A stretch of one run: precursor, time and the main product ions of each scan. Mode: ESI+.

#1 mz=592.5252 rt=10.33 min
strong (>30%): 592.5288
weak (<5%): 95.0851 99.0790 107.0855 110.1017 123.1158 125.0955 133.0993 135.1200 145.0969 161.1336 163.1450 173.1314 185.1148 277.2155 279.2320 573.4923 590.4832

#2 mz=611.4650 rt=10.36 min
strong (>30%): 331.2243 611.4647
medium (5-30%): 332.2270
weak (<5%): 303.2309 333.2332

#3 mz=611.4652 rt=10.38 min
strong (>30%): 331.2241 611.4647
medium (5-30%): 332.2274
weak (<5%): 303.2289 333.2358 511.3755

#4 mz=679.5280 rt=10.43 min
strong (>30%): 321.2406 679.5264
medium (5-30%): 322.2427 677.5236
weak (<5%): 150.1371 235.1289 303.2325 307.2639 323.2478 339.2677 357.2794 401.2622 538.5184 612.4734 617.4703 676.5032 676.5619 676.6044

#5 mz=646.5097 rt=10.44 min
strong (>30%): 646.5107
medium (5-30%): 592.5297 643.4927 644.4942
weak (<5%): 109.0998 349.2290 351.2495 363.2499 366.2102 578.5170 643.4335

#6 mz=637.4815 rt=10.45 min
strong (>30%): 634.5183 635.5176 637.4833
medium (5-30%): 109.0997 121.0987 135.1167 147.1178 235.1679 261.1820 331.2186 339.2879 355.2622 357.2764 358.2865
weak (<5%): 187.1442 215.1790 271.0786 603.5438

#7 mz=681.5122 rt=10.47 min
strong (>30%): 679.5270 681.5083
medium (5-30%): 321.2390 322.2433 357.2788 401.2665 538.5203 611.4667 678.5186
weak (<5%): 275.1978 307.2606 308.2588 331.2256 381.3053 539.5267 612.4557 617.4551 679.4443

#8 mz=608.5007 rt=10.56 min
strong (>30%): 606.5439 608.5013
medium (5-30%): 329.2068 331.2240
weak (<5%): 109.1018 133.0986 149.1317 159.1156 301.2159 303.2256 306.2779 325.2187 328.2586 330.2126 332.2944 333.2360 605.5122 606.4495

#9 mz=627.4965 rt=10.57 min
strong (>30%): 625.4803 627.4960
medium (5-30%): 345.2424 560.5010
weak (<5%): 209.1123 331.2263 332.2294 346.2464 561.5011 625.3928

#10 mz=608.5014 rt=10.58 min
strong (>30%): 606.5422 608.5010
medium (5-30%): 329.2084 331.2255
weak (<5%): 303.2282 306.2838 310.3107 325.2093 328.2587 330.2111 332.2922 590.5133 605.4497 605.4821 606.4771

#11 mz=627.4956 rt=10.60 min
strong (>30%): 625.4804 627.4953
medium (5-30%): 560.5016
weak (<5%): 209.1141 261.1443 331.2265 332.2308 345.2368 561.5004 624.5067

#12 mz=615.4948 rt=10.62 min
strong (>30%): 331.2242 613.4800 615.4933
medium (5-30%): 321.2403 332.2273 333.2383 334.2448 335.2579 336.2869 599.5044 612.4675
weak (<5%): 109.1026 163.1458 284.2918 319.2234 332.2952 337.2699 600.5212

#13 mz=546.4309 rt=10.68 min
strong (>30%): 280.1329
medium (5-30%): 146.0598 151.0745 177.0895 264.2677 268.1323 281.1361 546.4297
weak (<5%): 97.1001 191.1066 205.1221 265.1090 265.2750 269.1356 282.1391 282.2786 415.3559 416.3585

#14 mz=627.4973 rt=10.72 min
strong (>30%): 627.4972
medium (5-30%): 624.0388 625.3935 625.4789
weak (<5%): 151.0752 165.0908 209.1156 261.1431 333.2361

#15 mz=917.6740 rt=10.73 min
strong (>30%): 917.6711
weak (<5%): 917.5375

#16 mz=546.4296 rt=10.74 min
strong (>30%): 280.1336 546.4332
medium (5-30%): 151.0735 152.0774 177.0924 191.1065 205.1229 264.2698 265.1078 265.2724 268.1321 281.1345 282.2784 284.2946 543.5632 544.5615
weak (<5%): 146.0584 544.4874

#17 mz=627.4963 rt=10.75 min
strong (>30%): 627.4960
medium (5-30%): 624.0355 625.3941 625.4843
weak (<5%): 175.1092 209.1116 333.2400 335.2524 624.5571

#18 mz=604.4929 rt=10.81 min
strong (>30%): 604.4941
medium (5-30%): 362.2666
weak (<5%): 161.1326 303.2309 325.2179 327.2280 585.4848 601.5112 602.5103 602.5745

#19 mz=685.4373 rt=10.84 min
strong (>30%): 685.4370
weak (<5%): 135.1156 357.2769 358.2411 496.2617 682.5378 683.5238

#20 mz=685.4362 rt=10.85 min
strong (>30%): 685.4373
weak (<5%): 95.0851 358.2406 683.5251

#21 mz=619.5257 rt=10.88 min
strong (>30%): 323.2548 617.5128 619.5265
medium (5-30%): 321.2399 324.2619 477.9849 540.0057
weak (<5%): 269.9324 291.9398 322.2430 393.9656 455.9947 475.9937 558.0057 616.5023

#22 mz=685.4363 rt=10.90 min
strong (>30%): 685.4360
weak (<5%): 357.2790 682.5579 683.5460

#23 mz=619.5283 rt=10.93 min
strong (>30%): 323.2559 619.5279
medium (5-30%): 321.2401 324.2593 477.9883 540.0048 558.0164 617.5094
weak (<5%): 319.2616 322.2400 331.9521 373.9642 393.9707 415.9719 455.9913 475.9938 541.0051 616.4951

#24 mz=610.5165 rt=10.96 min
strong (>30%): 610.5165
weak (<5%): 109.0984 262.2511 306.2808 308.2967 316.2339 317.2417 325.2157 326.2182 327.2232 328.2640 330.2736 331.2250 332.2918 333.2393 335.2229 607.4673 608.5089

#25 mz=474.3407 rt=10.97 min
strong (>30%): 474.3406
medium (5-30%): 208.0435 209.0475 471.3303 472.3291 472.4884

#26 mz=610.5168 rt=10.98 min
strong (>30%): 610.5164
medium (5-30%): 316.2360
weak (<5%): 259.1696 303.2277 308.2972 317.2423 325.2149 327.2278 329.2049 330.2754 331.2230 332.2923 333.2080 335.2202 514.4699 607.4646 608.4709 608.5142

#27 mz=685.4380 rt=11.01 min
strong (>30%): 615.4961 685.4354
medium (5-30%): 616.5004 617.5105 682.5662 683.5651
weak (<5%): 682.4844

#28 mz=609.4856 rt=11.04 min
strong (>30%): 316.2357 317.2404 609.4866
medium (5-30%): 259.1618 318.2426 330.2756 348.2274 607.4180 607.5176

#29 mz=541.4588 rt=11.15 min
strong (>30%): 541.4581
medium (5-30%): 256.2637 264.2689 266.2842 283.2821 284.2935 522.5231
weak (<5%): 265.2671 282.2763 504.5178 523.5263 538.3465 538.5365 539.5272

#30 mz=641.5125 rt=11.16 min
strong (>30%): 641.5103
medium (5-30%): 311.2961 362.3403 363.3441 638.5499 639.5463
weak (<5%): 95.0856 380.3392

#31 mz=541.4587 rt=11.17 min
strong (>30%): 541.4603
medium (5-30%): 264.2668 284.2961
weak (<5%): 256.2600 265.2729 266.2833 270.2824 282.2799 283.2833 285.2989 522.5275 523.5246 538.3405 538.5541

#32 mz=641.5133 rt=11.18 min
strong (>30%): 641.5131
medium (5-30%): 283.2654 331.2248 359.2569 362.3347 638.5538 639.4907 639.5426

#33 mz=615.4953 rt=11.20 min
strong (>30%): 331.2249 615.4955
medium (5-30%): 292.2629 332.2264 612.5129 613.3428 613.5129
weak (<5%): 109.1014 333.2384 334.3107 612.5993 613.5663 613.6017

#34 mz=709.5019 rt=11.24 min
strong (>30%): 641.5117 642.5178
medium (5-30%): 643.5220 706.5716 707.1693 707.5583
weak (<5%): 132.1009 317.2107 429.3376

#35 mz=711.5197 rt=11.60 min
strong (>30%): 643.5267 644.5315
medium (5-30%): 645.5345 709.5732
weak (<5%): 90.9755 708.5994

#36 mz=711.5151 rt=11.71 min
strong (>30%): 643.5266 644.5326
medium (5-30%): 132.1009 305.2393 317.2133 645.5270 708.5676 709.1542 709.5733 711.5114
weak (<5%): 339.2873

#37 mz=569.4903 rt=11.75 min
strong (>30%): 569.4910
medium (5-30%): 264.2658 266.2822 284.2929 285.3015 550.5529 551.5610
weak (<5%): 95.0840 267.2840 282.2809 302.3049 310.3084 312.3263 532.5478

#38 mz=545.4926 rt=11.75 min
strong (>30%): 545.4904
medium (5-30%): 529.5103 542.5661

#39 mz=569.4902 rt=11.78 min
strong (>30%): 569.4909
medium (5-30%): 266.2816 282.2796 284.2941 550.5549
weak (<5%): 111.1152 264.2668 267.2847 285.3025 300.2890 312.3257 551.5579 566.4955

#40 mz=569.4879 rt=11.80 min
strong (>30%): 569.4903
medium (5-30%): 264.2683 266.2841 284.2965 300.2880
weak (<5%): 236.2371 265.2708 282.2774 302.3053 310.3162 312.3192 550.5558 551.5602 566.4973 567.4517 567.5047

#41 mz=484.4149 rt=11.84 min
strong (>30%): 484.4153
medium (5-30%): 218.1173 219.1249
weak (<5%): 481.2627

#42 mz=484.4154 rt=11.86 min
strong (>30%): 484.4148
medium (5-30%): 218.1163 219.1191
weak (<5%): 256.2669 442.1206 481.2719

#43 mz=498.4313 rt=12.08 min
strong (>30%): 498.4304
medium (5-30%): 232.1329
weak (<5%): 233.1378 495.3266

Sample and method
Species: Homo sapiens
Mass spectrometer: maXis
Preparation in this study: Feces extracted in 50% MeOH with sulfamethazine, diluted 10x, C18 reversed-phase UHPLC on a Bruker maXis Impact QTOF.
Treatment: no buffer
Method: C18 RP-UHPLC, Bruker maXis Impact
Clinical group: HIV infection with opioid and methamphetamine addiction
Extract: 50% methanol
Material: feces
Dataset: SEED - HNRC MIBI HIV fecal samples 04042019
